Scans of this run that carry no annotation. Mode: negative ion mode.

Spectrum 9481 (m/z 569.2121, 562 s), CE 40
[78.9580,44]
[112.9852,8]
[126.1498,4]
[132.9810,4]
[152.9950,100]
[220.9852,10]
[279.2353,4]
[297.2495,5]
[300.9902,24]
[365.2339,7]
[393.1267,4]
[433.2375,36]
[455.2261,12]
[501.2257,19]
[516.6844,4]

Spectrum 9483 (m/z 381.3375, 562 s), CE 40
[146.9617,3]
[152.9956,3]
[174.9571,4]
[176.9617,3]
[189.1826,2]
[213.7549,9]
[213.7808,22]
[301.0027,8]
[313.2769,2]
[335.3322,35]
[340.9891,3]
[381.3380,100]

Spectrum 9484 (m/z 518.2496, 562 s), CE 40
[78.9578,55]
[115.9970,3]
[152.9948,95]
[174.9788,4]
[192.9906,4]
[205.9852,5]
[255.2357,5]
[262.0131,7]
[280.0232,5]
[282.2543,4]
[300.9620,5]
[301.0025,28]
[371.8904,4]
[431.2233,5]
[518.2499,100]

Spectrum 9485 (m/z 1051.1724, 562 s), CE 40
[115.8793,21]
[140.8177,23]
[170.1225,25]
[300.9885,100]
[496.5544,26]

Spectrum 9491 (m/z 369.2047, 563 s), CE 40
[59.0132,4]
[78.9582,6]
[136.9325,8]
[160.9776,5]
[164.9289,17]
[174.9571,6]
[232.9181,9]
[257.2306,11]
[300.9948,21]
[301.2173,100]
[328.9888,8]
[348.9952,7]

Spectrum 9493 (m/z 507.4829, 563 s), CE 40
[78.9579,13]
[96.9678,1]
[152.9949,35]
[171.0055,2]
[227.0325,4]
[245.0424,1]
[279.2329,100]
[279.3048,1]
[300.9827,3]
[415.2268,1]

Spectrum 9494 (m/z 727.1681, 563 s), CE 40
[51.9219,19]
[78.9588,30]
[152.9968,45]
[217.0561,18]
[240.9607,18]
[300.9867,100]
[552.7836,20]

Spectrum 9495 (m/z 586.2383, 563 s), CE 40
[78.9580,57]
[152.9952,100]
[255.2342,8]
[262.0136,9]
[300.9840,38]
[367.0309,8]
[494.1893,7]
[518.2505,73]
[532.3378,8]
[586.2419,42]

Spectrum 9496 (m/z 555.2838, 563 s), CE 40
[78.9585,8]
[80.9646,25]
[94.9798,8]
[95.0406,6]
[160.9473,6]
[208.1082,7]
[225.0081,13]
[300.9833,45]
[356.7992,7]
[418.9538,7]
[505.3153,11]
[555.2855,100]

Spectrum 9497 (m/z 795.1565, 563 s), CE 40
[121.1408,11]
[152.9962,15]
[300.9837,100]
[307.2708,11]
[711.7044,42]

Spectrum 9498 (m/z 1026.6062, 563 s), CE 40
[152.9967,21]
[159.0790,24]
[221.7533,22]
[300.9395,25]
[301.0008,100]
[507.2805,47]
[633.3115,26]
[711.7675,22]
[768.4360,23]

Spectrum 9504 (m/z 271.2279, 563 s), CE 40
[116.9954,1]
[143.0163,1]
[154.9944,2]
[202.9948,2]
[204.9917,2]
[211.0009,1]
[213.7665,2]
[213.7951,2]
[213.8203,7]
[213.8408,10]
[213.8634,4]
[213.8904,2]
[216.7579,3]
[216.7928,5]
[223.2095,4]
[225.2221,52]
[230.9888,2]
[250.9964,4]
[253.2189,1]
[271.2281,100]

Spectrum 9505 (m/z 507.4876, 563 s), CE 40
[78.9579,15]
[96.9684,1]
[152.9950,34]
[171.0052,1]
[213.8111,2]
[213.8407,8]
[213.8591,2]
[227.0328,4]
[279.2332,100]
[300.9974,3]
[415.2243,1]

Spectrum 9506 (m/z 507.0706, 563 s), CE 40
[78.9578,17]
[96.9692,2]
[152.9949,36]
[171.0073,1]
[227.0356,4]
[245.0473,2]
[279.1843,3]
[279.2014,4]
[279.2329,100]
[301.0012,6]

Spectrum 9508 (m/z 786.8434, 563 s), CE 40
[56.0577,13]
[300.9767,100]
[301.0184,24]
[711.0229,37]
[714.1434,14]

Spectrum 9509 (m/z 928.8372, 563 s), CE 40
[78.9584,33]
[152.9964,54]
[189.9224,24]
[221.7436,40]
[300.9451,33]
[300.9993,100]
[401.1067,23]
[433.2451,29]
[710.6440,23]
[711.0753,27]

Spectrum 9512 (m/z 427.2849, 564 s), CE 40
[86.9860,22]
[109.0649,45]
[112.9845,100]
[146.9618,15]
[154.9728,39]
[222.9602,59]
[275.2416,14]
[290.9530,34]
[301.0052,33]
[312.3032,10]
[355.3068,21]
[383.3021,32]
[407.0013,10]
[427.2884,59]

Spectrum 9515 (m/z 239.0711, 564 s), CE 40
[59.0132,1]
[74.9904,3]
[77.9306,1]
[91.0209,3]
[93.0016,1]
[102.9558,20]
[112.9860,1]
[149.0106,2]
[171.1041,1]
[172.9891,1]
[178.9948,1]
[190.9946,2]
[206.9987,2]
[218.9897,2]
[219.0101,1]
[222.9928,2]
[223.0283,54]
[224.0504,2]
[239.0714,100]

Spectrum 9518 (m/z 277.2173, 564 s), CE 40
[146.0824,2]
[147.0817,3]
[161.0041,1]
[191.0727,1]
[192.9906,4]
[214.1724,21]
[216.9920,2]
[228.9926,3]
[233.1910,12]
[236.9994,2]
[256.9872,5]
[277.2213,100]

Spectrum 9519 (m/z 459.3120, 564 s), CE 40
[78.9584,8]
[98.0004,12]
[199.9820,7]
[255.2355,12]
[261.8867,6]
[279.2364,6]
[280.1450,6]
[300.9671,12]
[301.0084,27]
[325.2588,16]
[397.3158,13]
[399.2199,8]
[415.3211,37]
[459.3119,100]

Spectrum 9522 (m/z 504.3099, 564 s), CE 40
[56.0332,1]
[56.0365,1]
[78.9579,14]
[152.9947,3]
[168.0427,3]
[224.0691,8]
[242.0794,2]
[279.2331,100]
[300.9806,3]
[504.3105,57]

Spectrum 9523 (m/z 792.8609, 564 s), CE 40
[121.1208,11]
[172.8741,12]
[192.1625,13]
[300.9878,100]
[710.5976,36]

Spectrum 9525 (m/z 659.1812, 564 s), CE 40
[50.9872,11]
[51.9714,10]
[78.9585,38]
[89.0967,10]
[152.9951,100]
[174.9779,16]
[186.9393,14]
[212.8048,12]
[216.0409,53]
[216.0674,47]
[220.9855,32]
[249.8175,12]
[260.9784,14]
[279.2346,15]
[301.0018,30]
[310.9557,16]
[455.2194,16]
[471.5684,12]
[541.1199,11]
[582.0505,11]
[591.2037,36]
[640.6085,12]

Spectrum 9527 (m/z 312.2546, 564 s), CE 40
[51.0633,2]
[67.8803,2]
[71.9576,2]
[74.0236,91]
[102.1385,2]
[146.9603,11]
[147.9650,4]
[149.0967,3]
[150.1015,3]
[167.8898,2]
[174.9553,11]
[175.9591,14]
[214.0583,32]
[268.2684,5]
[301.0045,9]
[312.2593,100]

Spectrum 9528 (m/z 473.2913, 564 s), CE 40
[83.0495,5]
[109.0658,8]
[132.0222,5]
[133.0302,17]
[134.0378,15]
[153.9272,5]
[160.0160,32]
[175.0395,100]
[193.0519,6]
[203.1085,7]
[217.9994,30]
[285.7919,4]
[297.2474,8]
[300.9988,10]
[441.2710,7]
[455.3250,11]

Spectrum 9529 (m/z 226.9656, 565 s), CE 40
[70.9982,4]
[78.0428,2]
[78.9582,11]
[86.9936,6]
[92.9952,5]
[96.9699,2]
[102.9876,13]
[114.9875,16]
[130.9827,76]
[138.0108,2]
[140.9963,7]
[142.9915,13]
[152.9947,24]
[158.9560,4]
[158.9778,100]
[159.0063,3]
[162.9999,8]
[173.1113,3]
[178.9943,11]
[181.0731,4]
[199.0009,2]
[206.9707,2]
[206.9898,8]
[210.9749,4]
[215.2706,29]

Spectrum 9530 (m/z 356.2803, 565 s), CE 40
[69.9368,8]
[74.0236,90]
[84.0268,8]
[159.1624,8]
[194.0837,11]
[203.8228,9]
[210.1300,9]
[266.2531,10]
[268.2687,10]
[294.2474,31]
[300.9862,70]
[312.2556,70]
[312.2900,8]
[356.2805,100]

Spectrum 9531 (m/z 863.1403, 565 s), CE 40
[78.9584,83]
[119.8909,26]
[152.9966,25]
[156.8558,30]
[221.7452,56]
[281.2518,100]
[282.2551,54]
[300.9685,87]
[301.0197,45]
[789.3489,33]

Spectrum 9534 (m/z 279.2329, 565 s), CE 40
[190.9951,1]
[211.0016,1]
[218.9905,1]
[238.9966,1]
[259.0037,1]
[279.2330,100]

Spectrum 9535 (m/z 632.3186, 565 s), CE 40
[52.6979,12]
[62.4764,22]
[62.4794,20]
[74.3374,12]
[81.2355,12]
[106.6808,14]
[112.9847,100]
[300.9947,84]
[538.5642,15]

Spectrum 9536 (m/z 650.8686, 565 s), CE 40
[57.0416,11]
[174.9577,26]
[203.0968,11]
[216.9306,100]
[287.0405,12]
[300.9842,29]
[503.0150,11]
[593.3377,13]

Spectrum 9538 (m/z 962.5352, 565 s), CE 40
[167.9434,15]
[300.9677,56]
[301.0100,100]
[309.0316,16]
[457.4500,18]
[476.3591,18]
[537.6331,18]
[542.5701,16]
[644.6304,18]
[710.6466,43]

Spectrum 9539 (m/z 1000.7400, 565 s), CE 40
[78.9583,13]
[273.3321,11]
[279.2332,100]
[300.9998,67]
[357.7642,11]
[671.6666,12]
[671.9116,12]
[710.2861,19]
[1000.7400,76]

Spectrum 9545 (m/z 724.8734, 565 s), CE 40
[78.9586,10]
[112.9855,9]
[141.8578,7]
[214.2528,8]
[214.2732,100]
[248.9636,7]
[279.2001,7]
[279.2372,17]
[300.9761,21]
[355.0930,9]

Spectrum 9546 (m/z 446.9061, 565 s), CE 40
[52.0680,1]
[78.9583,2]
[81.0334,21]
[82.0374,4]
[118.9664,4]
[123.0442,63]
[124.0475,20]
[146.9604,46]
[174.9555,100]
[186.9403,2]
[208.9775,2]
[225.0083,2]
[242.9434,43]
[300.9929,8]
[310.9341,4]
[310.9642,2]
[427.0135,1]

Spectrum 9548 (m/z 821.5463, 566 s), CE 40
[112.9857,42]
[279.2356,100]
[300.9773,85]
[301.0102,50]

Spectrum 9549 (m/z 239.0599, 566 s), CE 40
[74.9901,6]
[91.0215,6]
[102.9557,55]
[112.9854,5]
[135.0062,2]
[140.9957,2]
[141.1324,2]
[170.9458,2]
[171.1022,7]
[178.9946,2]
[190.9939,4]
[195.1404,2]
[210.0710,2]
[211.0777,2]
[218.9893,5]
[219.0100,2]
[223.0281,100]
[224.0509,6]

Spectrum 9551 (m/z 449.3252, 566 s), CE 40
[94.0760,4]
[124.8678,4]
[146.9607,5]
[176.9621,5]
[188.1624,4]
[232.8639,5]
[286.8993,5]
[300.9998,26]
[335.3322,29]
[381.3380,100]
[449.3272,34]

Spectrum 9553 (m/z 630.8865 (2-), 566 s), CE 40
[112.9832,13]
[127.7066,12]
[152.9946,11]
[171.1020,100]
[180.5191,10]
[221.7240,25]
[221.7451,21]
[279.2330,41]
[300.9914,35]
[410.8401,10]
[440.7879,12]
[616.8810,12]
[706.6617,11]
[1154.6731,13]

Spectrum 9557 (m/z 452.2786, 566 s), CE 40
[78.9579,12]
[112.9845,29]
[140.0127,5]
[180.9751,5]
[196.0406,8]
[215.9665,4]
[215.9926,13]
[248.9594,11]
[255.2054,5]
[255.2328,100]
[273.3425,2]
[274.0959,1]
[300.9790,4]
[301.0143,2]
[452.2784,53]

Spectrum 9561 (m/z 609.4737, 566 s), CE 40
[112.9852,29]
[290.9308,16]
[300.9980,99]
[313.2378,100]
[349.0943,17]
[609.4738,68]

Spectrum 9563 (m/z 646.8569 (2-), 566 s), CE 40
[110.1949,7]
[119.6019,7]
[125.0953,33]
[152.9942,22]
[187.0961,32]
[213.7276,45]
[213.7536,100]
[260.4139,9]
[261.3479,7]
[277.2183,11]
[278.2189,12]
[300.9855,40]
[306.9704,7]
[345.2060,12]
[346.2057,8]
[425.8257,8]
[578.4222,11]

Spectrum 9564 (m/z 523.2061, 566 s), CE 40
[78.9577,40]
[101.9965,7]
[112.9845,65]
[114.9895,11]
[152.9949,100]
[213.7581,30]
[213.7930,7]
[213.8265,7]
[213.8582,6]
[220.9836,32]
[221.7522,9]
[248.9638,14]
[250.9667,14]
[295.0555,7]
[300.9867,12]
[338.9855,8]
[375.8227,7]
[455.2242,20]

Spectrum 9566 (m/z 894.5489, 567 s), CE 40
[79.0911,17]
[86.9157,18]
[112.9852,33]
[262.9665,23]
[300.9771,100]
[485.3464,17]
[638.3727,17]
[709.4524,34]

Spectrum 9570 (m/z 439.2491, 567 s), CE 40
[72.9663,1]
[109.0290,2]
[112.9851,1]
[114.9995,1]
[121.0286,2]
[137.0237,2]
[138.0327,4]
[138.0575,1]
[152.1445,1]
[153.8579,1]
[163.0408,1]
[164.0483,2]
[165.0187,5]
[166.0278,4]
[175.0403,1]
[178.0640,2]
[189.0574,3]
[191.0347,8]
[192.0422,38]
[205.0504,1]
[219.0308,1]
[220.0374,7]
[221.0474,2]
[233.0481,1]
[301.0064,5]
[411.2542,5]
[439.2488,100]

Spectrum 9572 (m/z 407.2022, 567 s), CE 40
[90.9708,4]
[112.9855,5]
[118.9654,19]
[146.9624,6]
[152.9968,5]
[160.9762,24]
[172.9775,3]
[174.9950,2]
[225.2223,53]
[271.2282,100]
[277.2175,9]
[283.0880,3]
[285.1037,5]
[297.1075,3]
[300.9642,4]
[301.0063,11]
[329.1499,6]
[339.2158,77]
[339.2958,9]
[345.1515,2]
[357.1422,4]
[359.1551,13]
[361.1761,7]
[361.2778,4]
[377.1671,4]
[379.1865,6]
[383.6575,2]
[386.9964,2]

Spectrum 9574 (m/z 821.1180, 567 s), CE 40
[65.9421,16]
[127.1234,19]
[133.8248,16]
[300.9828,100]
[514.2269,22]
[641.3591,20]

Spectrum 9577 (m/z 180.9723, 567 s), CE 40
[59.0127,2]
[68.9952,1]
[71.0127,2]
[89.0242,2]
[101.0232,2]
[112.9616,1]
[112.9846,100]
[149.0106,1]
[166.0285,2]

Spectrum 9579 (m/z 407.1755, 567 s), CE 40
[78.9582,1]
[90.9706,1]
[91.0545,1]
[112.9856,2]
[118.9651,6]
[146.9615,2]
[160.9762,8]
[214.9688,6]
[214.9949,2]
[223.2081,1]
[225.2223,14]
[271.2281,30]
[277.2209,3]
[283.0929,1]
[285.1054,2]
[297.1046,1]
[300.9669,1]
[301.0059,2]
[329.1475,2]
[331.1639,1]
[339.2158,21]
[339.2954,3]
[357.1408,1]
[359.1564,4]
[361.1742,2]
[361.2770,2]
[379.1856,3]
[407.1755,100]

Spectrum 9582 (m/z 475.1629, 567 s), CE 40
[78.9584,6]
[90.9701,3]
[112.9855,10]
[118.9666,8]
[133.0347,3]
[146.9601,24]
[152.9968,7]
[160.9782,8]
[174.9554,32]
[223.2074,3]
[225.2222,45]
[271.2280,100]
[277.2203,4]
[285.1055,4]
[301.0076,5]
[339.2155,86]
[407.1753,100]
[413.3118,3]
[431.3205,5]

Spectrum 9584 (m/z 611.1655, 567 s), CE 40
[146.9617,16]
[174.9579,39]
[225.2233,19]
[271.2308,19]
[300.9971,100]
[407.1837,35]
[476.8132,13]
[481.3756,13]

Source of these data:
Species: Triticum aestivum
MS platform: Thermo Q Exactive HF-X Orbitrap
Sample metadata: method: negative polarity, C18; extract: 80% methanol; material: grain; strain: Zhoumai 22; sample source: wheat grains; chromatography: Reversed phase; Thermo Hypersil GOLD C18 (100 x 2.1mm, 1.9um)
Study: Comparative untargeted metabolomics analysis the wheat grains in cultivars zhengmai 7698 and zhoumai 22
